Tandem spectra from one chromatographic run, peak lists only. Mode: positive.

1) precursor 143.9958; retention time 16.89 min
55.9337 6
60.9861 12
62.9290 18
62.9821 17
64.9273 7
64.9779 10
80.9930 23
84.9601 100
91.0539 15
97.9916 19
99.0030 12
100.9907 6
101.9503 8
104.0094 28
106.0051 26
109.0005 10
117.0588 6
118.0642 36
118.9947 7
121.9663 13
122.0195 35
124.0151 21

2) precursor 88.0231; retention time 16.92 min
55.9802 48
56.9654 100
57.0337 11
57.9341 33
58.9600 10
67.0028 14
70.0655 75
71.0618 14
72.9373 95
79.9415 9
80.9818 8
81.9380 38
82.9809 35
85.9647 9

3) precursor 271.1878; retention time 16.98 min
58.9604 15
71.0853 12
84.9605 24
102.9500 9
113.9879 27
117.9966 15
127.1125 12
131.0014 37
135.0293 12
136.0098 25
149.0119 11
153.0442 11
178.9334 14
183.0716 14
188.9178 32
201.0784 11
243.0698 12
246.9482 11
246.9591 9
259.1103 12
264.9660 9
271.1892 100

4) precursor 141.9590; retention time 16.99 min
55.9342 6
56.9416 8
58.9612 7
60.9862 6
62.9825 16
70.9805 18
78.9969 4
80.9918 11
81.0695 5
84.9601 100
90.9886 7
96.0828 6
97.0080 6
97.9683 8
98.9743 11
99.0037 8
101.9492 6
104.0096 21
121.9668 5
122.0201 30
124.9560 6
136.0017 5

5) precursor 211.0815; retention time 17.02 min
84.9596 4
169.0764 30
170.0794 5
185.0713 7
192.0686 6
193.0764 100
194.0799 17

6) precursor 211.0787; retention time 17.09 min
84.9600 7
169.0766 29
185.0711 7
192.0688 4
193.0766 100
194.0797 15

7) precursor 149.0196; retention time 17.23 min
56.9645 9
64.9270 11
64.9768 10
66.0192 57
68.9824 100
69.9838 6
80.9934 13
82.0142 24
83.0135 10
84.9599 15
86.9929 47
90.9882 6
96.9884 39
98.9771 6
100.0241 23
105.0028 16
106.0053 6
107.0746 5
110.0086 14
123.9643 6
124.0151 43
128.0201 18

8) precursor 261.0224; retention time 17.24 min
84.0097 66
84.9598 8
85.0128 6
86.0067 14
97.9923 5
102.0205 18
120.0307 9
125.0374 21
131.0013 24
134.9420 7
143.9969 6
200.9239 7
207.0323 26
214.0164 9
218.9370 6
223.0634 9
225.0437 100
226.0390 6
227.0237 7
236.9482 16
254.9540 6
256.9649 7

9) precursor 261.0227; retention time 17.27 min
84.0092 76
84.9599 28
100.9897 21
102.0213 47
112.9901 13
125.0356 10
131.0024 47
132.0049 12
143.9979 16
144.0494 12
149.0116 15
167.9733 10
180.9349 9
183.0475 9
196.0082 12
207.0348 10
223.0490 22
223.0624 16
225.0441 100
228.9786 9
232.9660 9
236.9475 40

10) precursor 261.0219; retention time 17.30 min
84.0097 100
84.9601 43
85.0107 12
100.9912 13
102.0200 27
131.0005 37
134.9966 13
143.0467 15
144.0480 18
145.0453 11
149.0110 20
188.9184 11
189.0070 11
196.0068 16
203.1135 11
207.0334 36
214.0177 14
218.9842 13
225.0435 49
227.0269 12
229.1180 13
236.9459 29

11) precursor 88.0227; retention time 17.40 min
53.9394 10
55.9344 18
55.9814 26
56.9647 86
56.9995 17
57.9358 20
59.0312 14
65.0377 9
68.0489 15
70.0643 81
70.9430 22
72.0447 13
72.9369 100
78.9961 15
81.9374 61
82.0129 25
82.9453 13
82.9808 74
83.9381 9

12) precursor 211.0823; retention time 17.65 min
84.9598 7
169.0765 30
170.0793 4
185.0713 7
192.0685 5
193.0765 100
194.0797 18

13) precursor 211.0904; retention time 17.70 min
84.9597 3
169.0767 15
170.0801 2
185.0714 3
192.0690 2
193.0767 47
194.0798 7
211.0872 100

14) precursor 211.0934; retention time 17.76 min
84.9599 5
169.0767 31
170.0800 5
185.0719 6
192.0685 5
193.0766 100
194.0799 15

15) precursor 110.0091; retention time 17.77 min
55.9341 29
56.9646 43
57.9347 10
67.9348 10
68.9653 9
68.9821 53
71.9308 16
72.9380 45
73.9375 8
81.9375 13
82.0139 14
82.9802 57
86.9732 12
86.9918 38
87.0035 24
87.9932 11
90.9486 36
96.0095 15
96.9879 31
98.9753 12
99.9486 100
100.9447 8

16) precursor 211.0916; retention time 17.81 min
84.9600 4
169.0765 31
185.0716 5
192.0689 5
193.0765 100
194.0796 15

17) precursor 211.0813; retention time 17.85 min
84.9598 6
169.0764 31
170.0800 4
185.0717 5
192.0679 4
193.0765 100
194.0797 14

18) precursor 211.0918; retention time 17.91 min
84.9602 5
169.0764 29
185.0712 6
192.0686 5
193.0765 100
194.0798 14

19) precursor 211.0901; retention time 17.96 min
84.9597 3
169.0765 13
185.0713 3
192.0688 2
193.0765 47
194.0793 8
211.0870 100

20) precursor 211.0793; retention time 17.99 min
84.9599 4
169.0764 32
185.0718 6
192.0685 4
193.0764 100
194.0800 17

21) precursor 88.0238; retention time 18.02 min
55.9806 74
56.9644 83
57.9348 13
68.0495 19
70.0650 89
71.9397 16
72.9374 100
73.0616 12
73.9373 13
78.9844 13
80.9394 12
80.9656 11
81.9370 78
82.9810 27
86.0606 37

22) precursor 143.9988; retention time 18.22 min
56.9647 6
62.9284 5
62.9818 13
64.9269 4
72.9363 5
79.0197 4
80.9924 14
84.9600 100
90.9897 8
91.0550 6
99.0030 6
101.9506 8
102.0140 4
102.0196 5
104.0089 12
116.0003 5
118.0645 20
118.9962 6
121.9667 9
122.0190 26
124.0161 19
131.9610 5

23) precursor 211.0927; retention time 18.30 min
84.9599 5
169.0766 28
185.0718 7
192.0684 5
193.0764 100
194.0799 15

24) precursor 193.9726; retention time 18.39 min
58.9604 100
66.0182 14
68.9824 34
70.0651 18
74.9308 16
76.9709 14
82.0142 37
84.9596 62
86.9929 37
96.9887 16
97.9912 16
98.0963 17
98.9754 27
99.9880 24
110.0084 36
111.0127 26
112.0055 16
128.0200 95
129.0217 17
130.9999 14
131.9525 15
135.0437 83

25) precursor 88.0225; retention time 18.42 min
55.0166 7
55.9353 14
55.9808 23
56.9650 56
58.9693 8
67.0168 5
68.0499 7
68.9423 6
70.0654 46
71.0676 5
72.0433 8
72.9370 100
77.9979 9
79.9395 8
81.9371 30
82.9797 23
84.9453 7
86.0055 9
86.0973 9

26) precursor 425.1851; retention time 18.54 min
131.0018 84
149.0130 44
167.0217 22
211.0867 13
214.9180 13
220.9335 13
221.0137 20
239.0241 13
271.1379 13
289.1472 23
295.0859 39
295.1944 15
296.2001 13
307.1577 36
308.1590 15
313.0988 38
313.2064 100
331.2178 18
341.2369 13
351.1500 30
363.1810 18
369.1595 40

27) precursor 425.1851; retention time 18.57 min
71.0851 15
131.0019 100
149.0133 56
239.0224 17
256.9037 14
277.0757 39
277.1806 23
289.1449 21
295.0884 75
295.1964 45
307.1582 56
313.0996 49
313.2052 97
331.2163 21
351.1107 38
351.1492 48
352.1558 20
361.2806 21
363.1815 15
369.1210 15
369.1607 42
370.1660 17

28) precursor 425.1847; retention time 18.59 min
82.9842 13
131.0020 100
149.0121 36
221.0151 14
257.0349 13
271.1203 14
271.1369 15
277.0740 12
278.0801 13
289.1457 21
295.0856 35
295.1939 29
307.1582 64
312.9112 12
313.0977 45
313.2050 78
331.2155 38
332.2190 21
333.1379 15
341.2354 28
351.1497 25
369.1611 45

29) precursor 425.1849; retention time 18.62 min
131.0017 100
149.0112 49
236.1736 11
255.1039 13
288.9692 14
291.1264 12
295.0893 20
307.1590 25
307.2504 13
308.1661 13
309.1388 13
313.0985 44
313.2055 89
313.2253 12
314.2062 22
331.2188 21
333.1386 18
341.2383 16
351.1501 28
361.2796 23
369.1222 29
369.1580 31

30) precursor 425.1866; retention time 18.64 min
81.0695 15
131.0017 52
149.0124 27
221.0119 13
233.1886 13
257.0356 14
271.1381 10
295.0873 27
295.1950 33
296.2027 11
307.1570 27
313.0970 13
313.2052 100
314.2095 33
323.2281 18
331.2175 26
332.2190 13
333.1132 14
352.1515 20
361.2885 21
363.1859 15
369.1581 19

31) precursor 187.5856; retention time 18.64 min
55.9342 24
72.9371 14
84.9596 100
86.0964 13
90.9478 19
97.9710 14
98.9744 13
102.9699 14
103.9565 13
105.0451 9
110.0081 24
112.9902 14
113.9638 12
117.9344 16
118.9424 37
119.0029 9
119.0173 10
121.9647 25
130.0664 13
131.0037 13
146.0310 29
181.9512 10

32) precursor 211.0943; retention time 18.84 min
84.9599 5
169.0764 29
185.0712 7
192.0685 5
193.0765 100
194.0800 17

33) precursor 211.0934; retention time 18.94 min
84.9597 5
169.0765 31
185.0717 6
192.0687 6
193.0765 100
194.0799 15

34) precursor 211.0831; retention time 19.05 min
84.9600 5
169.0766 28
185.0718 5
192.0688 5
193.0766 100
194.0797 15

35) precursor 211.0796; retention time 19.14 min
84.9599 5
169.0762 27
185.0712 5
192.0686 4
193.0764 100
194.0800 15

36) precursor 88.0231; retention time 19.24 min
55.9340 6
55.9807 29
56.9642 44
57.9365 7
58.9598 8
62.9903 10
68.0498 9
70.0650 100
70.9415 18
71.0666 9
72.9371 68
74.9414 7
77.9983 22
79.0189 10
80.9406 7
82.9811 23
85.9901 12
88.0237 9

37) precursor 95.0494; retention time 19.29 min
56.9657 8
60.0435 6
62.0243 16
71.0289 66
72.0281 13
72.9385 8
80.0354 18
82.0140 100
82.9811 5
83.0153 16
84.0110 15
91.0142 41
92.0144 14
93.0127 5

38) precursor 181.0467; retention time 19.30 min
56.9421 31
74.9305 12
84.9597 63
85.0121 5
91.0534 8
95.9734 10
97.9687 100
97.9912 14
99.9711 8
99.9795 22
101.9504 26
113.9642 26
116.9315 6
117.9886 7
120.0441 7
121.0654 12
131.9751 9
134.9430 5
136.0005 6
136.9529 7
158.9674 7
176.9816 20

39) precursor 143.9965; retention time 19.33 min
56.9651 8
60.9868 11
62.9283 19
62.9825 14
78.9969 7
80.9928 18
84.9597 100
91.0542 11
97.9677 6
97.9911 9
99.0034 6
101.9504 16
104.0085 10
106.0033 4
117.0580 8
118.0663 24
122.0200 11
124.0151 14
136.0470 4

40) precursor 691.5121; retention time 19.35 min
95.0857 4
109.1015 4
237.2222 11
239.2374 12
280.2655 7
311.2573 5
313.2740 4
549.4891 100
550.4926 42
551.4954 12

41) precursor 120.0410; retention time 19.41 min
56.9647 5
60.0443 6
65.0385 89
72.0806 17
72.9369 5
78.9844 50
79.0183 10
79.9823 6
84.9594 4
85.0130 7
90.9029 6
92.0495 100
93.0527 5
96.9960 15
97.9926 6
99.9477 11
101.9838 5
105.0435 7
113.9858 5
120.0432 13

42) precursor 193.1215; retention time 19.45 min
56.9658 9
58.9601 54
68.9820 28
69.9820 9
82.0138 28
83.0137 15
84.9593 44
99.9866 12
100.9908 10
102.9499 9
107.0013 10
110.0094 100
118.0337 9
123.9642 14
128.0202 49
129.0199 15
131.0017 21
135.0448 20
146.0299 10
149.0137 9
174.1494 10
193.1239 8

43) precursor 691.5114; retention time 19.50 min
219.2110 4
237.2217 14
239.2372 12
280.2649 5
549.4890 100
550.4923 35
551.4971 8

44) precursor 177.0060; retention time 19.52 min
56.9646 88
68.0161 9
82.0137 12
82.9812 52
84.9601 100
85.0118 12
85.9638 10
86.9751 32
92.9022 12
97.9922 16
98.9760 35
100.9905 22
105.0456 9
110.0206 8
112.9917 31
118.9493 12
119.0024 13
125.0201 13
131.0017 71
131.0844 8
134.9235 8
149.0130 15

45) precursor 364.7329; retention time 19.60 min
81.0700 13
84.9597 27
136.9336 14
149.0132 13
154.9418 15
188.9191 100
192.9557 25
207.9372 11
210.9698 26
224.9383 27
228.9811 28
254.0164 14
267.1184 16
276.1581 13
293.1792 13
294.9844 13
313.2066 19
323.2238 15
333.2480 18
338.9114 23
341.2372 24
359.2452 11

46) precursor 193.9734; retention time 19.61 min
58.9605 100
66.0190 23
68.9837 23
69.9826 14
82.0141 16
84.0110 16
84.9595 57
86.9921 14
88.9897 15
97.9917 20
100.0748 12
101.9489 15
102.0237 14
110.0083 100
111.0120 15
112.9915 15
128.0192 47
129.0220 47
131.0023 13
135.0440 59
146.0312 12
174.1470 14

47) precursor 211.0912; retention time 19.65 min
84.9599 2
169.0766 14
170.0795 2
185.0718 2
192.0692 2
193.0766 43
194.0796 7
211.0872 100

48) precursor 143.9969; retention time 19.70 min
56.9641 9
58.9606 6
62.9288 12
62.9819 16
64.9783 6
79.0549 6
80.9928 13
84.9599 100
85.9650 8
91.0542 19
97.9921 7
101.9504 16
101.9760 10
102.9708 6
104.0095 31
106.0053 11
112.9905 7
118.0650 24
118.9419 7
122.0187 15
123.9645 10
131.9627 8

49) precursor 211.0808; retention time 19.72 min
84.9597 4
169.0765 29
170.0798 5
185.0721 6
192.0690 5
193.0765 100
194.0798 17

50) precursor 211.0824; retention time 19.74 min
84.9593 6
169.0762 27
185.0715 6
192.0683 5
193.0764 100
194.0799 17

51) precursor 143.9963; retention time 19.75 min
56.9642 8
62.9289 13
62.9825 9
64.9274 5
64.9762 5
84.9601 100
85.9630 6
90.9470 5
91.0544 10
97.9907 10
99.0036 7
101.9503 7
102.9694 6
104.0087 9
106.0057 5
116.0021 5
118.0652 19
118.9430 5
121.9663 13
122.0192 10
123.9638 5
124.0130 8

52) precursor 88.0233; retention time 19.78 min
55.9343 8
55.9804 32
56.9644 61
57.9344 7
65.9644 6
70.0651 100
71.9287 6
72.9374 60
78.9843 5
79.9841 5
80.9646 5
81.9383 43
81.9974 7
82.0131 6
82.9807 38
86.0585 7

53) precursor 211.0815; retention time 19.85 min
84.9598 5
169.0764 28
170.0801 5
185.0712 6
192.0688 4
193.0763 100
194.0796 15

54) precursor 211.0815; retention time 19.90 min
84.9600 6
169.0765 32
170.0795 4
185.0716 6
193.0764 100
194.0798 16

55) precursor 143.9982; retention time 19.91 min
56.9647 5
60.9856 5
62.9280 6
68.9650 6
70.9811 5
80.9935 8
84.9598 100
91.0540 13
97.9695 6
98.9750 5
98.9874 6
99.0033 14
101.9497 16
102.9707 6
104.0093 9
106.0039 8
117.0582 6
118.0659 19
121.9663 9
122.0191 7
123.9650 5
133.9590 8

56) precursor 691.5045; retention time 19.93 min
237.2222 11
239.2377 8
280.2635 6
549.4890 100
550.4929 35
551.4951 7

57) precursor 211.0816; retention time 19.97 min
84.9598 7
169.0761 32
185.0713 7
192.0689 5
193.0763 100
194.0800 16

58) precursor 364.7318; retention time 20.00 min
81.0695 20
95.0845 20
97.1008 17
136.9332 28
151.0083 16
188.9191 100
192.9574 36
206.9810 17
210.9661 14
224.9366 26
228.9771 28
253.8889 14
266.9570 14
277.9097 15
293.1791 19
299.0929 14
318.9250 16
323.2242 29
333.2439 14
334.2571 22
341.2384 35
363.0758 16

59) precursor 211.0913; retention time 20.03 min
84.9598 4
169.0765 30
170.0800 5
185.0715 5
192.0685 6
193.0765 100
194.0801 15

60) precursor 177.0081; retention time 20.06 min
56.9646 50
65.0377 8
74.9315 33
76.9282 15
82.0148 20
82.9809 33
84.9601 74
86.0046 8
86.9747 35
93.0707 9
97.9686 12
97.9911 12
98.9743 35
100.0273 11
100.9901 21
112.9908 65
116.0033 16
116.9306 13
131.0010 100
134.9426 15
134.9913 9
149.0121 54

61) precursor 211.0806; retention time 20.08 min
84.9599 6
169.0766 29
185.0711 6
192.0686 5
193.0765 100
194.0797 14

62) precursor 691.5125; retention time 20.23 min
237.2223 10
239.2378 10
280.2641 6
311.2590 4
549.4894 100
550.4930 36
551.4952 10

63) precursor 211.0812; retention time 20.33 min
84.9600 6
169.0766 31
185.0714 6
192.0691 4
193.0764 100
194.0797 18

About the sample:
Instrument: maXis
Run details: run type: blank
Project: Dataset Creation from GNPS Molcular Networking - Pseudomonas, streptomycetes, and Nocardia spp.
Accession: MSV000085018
